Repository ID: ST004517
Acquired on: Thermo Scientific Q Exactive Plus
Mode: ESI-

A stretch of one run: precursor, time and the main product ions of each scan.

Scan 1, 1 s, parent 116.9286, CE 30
- Vs [above 60% of base peak]: 69.0468
- S [25-60%]: 60.9962, 65.6748, 66.9938, 71.5950, 79.3149, 97.4400

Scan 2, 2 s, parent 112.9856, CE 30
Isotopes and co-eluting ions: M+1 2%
- Vs [above 60% of base peak]: 68.9549
- S [25-60%]: 50.0123, 53.9091

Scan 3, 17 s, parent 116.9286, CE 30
- Vs [above 60% of base peak]: 69.0429, 69.0464, 97.4410

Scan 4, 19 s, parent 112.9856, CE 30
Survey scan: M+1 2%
- Vs [above 60% of base peak]: 68.9556
- S [25-60%]: 70.5232, 93.8566, 97.4380

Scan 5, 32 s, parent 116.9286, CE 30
- Vs [above 60% of base peak]: 69.0469, 97.4379
- S [25-60%]: 69.0435, 91.6195, 108.6698

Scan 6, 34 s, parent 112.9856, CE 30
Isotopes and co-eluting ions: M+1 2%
- Vs [above 60% of base peak]: 51.4268, 65.9726, 69.5178, 69.5210, 97.4405

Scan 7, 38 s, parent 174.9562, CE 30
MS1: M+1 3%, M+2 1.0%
- Vs [above 60% of base peak]: 146.9612
- M [5-25%]: 118.9662, 174.9560

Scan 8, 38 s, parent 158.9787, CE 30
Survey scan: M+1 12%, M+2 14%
- Vs [above 60% of base peak]: 130.9834
- S [25-60%]: 102.9886
- M [5-25%]: 131.9844

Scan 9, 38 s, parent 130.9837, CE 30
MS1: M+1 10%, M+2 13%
- Vs [above 60% of base peak]: 102.9885
- S [25-60%]: 91.5014, 99.9520, 102.0481, 106.4897, 120.7343

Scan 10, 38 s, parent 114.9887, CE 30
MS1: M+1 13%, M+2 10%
- Vs [above 60% of base peak]: 67.8716, 97.4405
- M [5-25%]: 64.3582, 88.1503, 97.4345

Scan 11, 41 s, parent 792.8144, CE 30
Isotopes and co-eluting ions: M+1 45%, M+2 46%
- Vs [above 60% of base peak]: 174.9559
- S [25-60%]: 304.9139
- M [5-25%]: 130.9834, 146.9610, 158.9784, 288.9364, 418.8940, 434.8717, 548.8522, 678.8090

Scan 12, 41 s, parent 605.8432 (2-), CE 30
- Vs [above 60% of base peak]: 174.9560
- S [25-60%]: 304.9141
- M [5-25%]: 146.9612, 158.9784, 288.9365, 375.0901, 453.1218, 513.1418, 559.1486, 559.8798
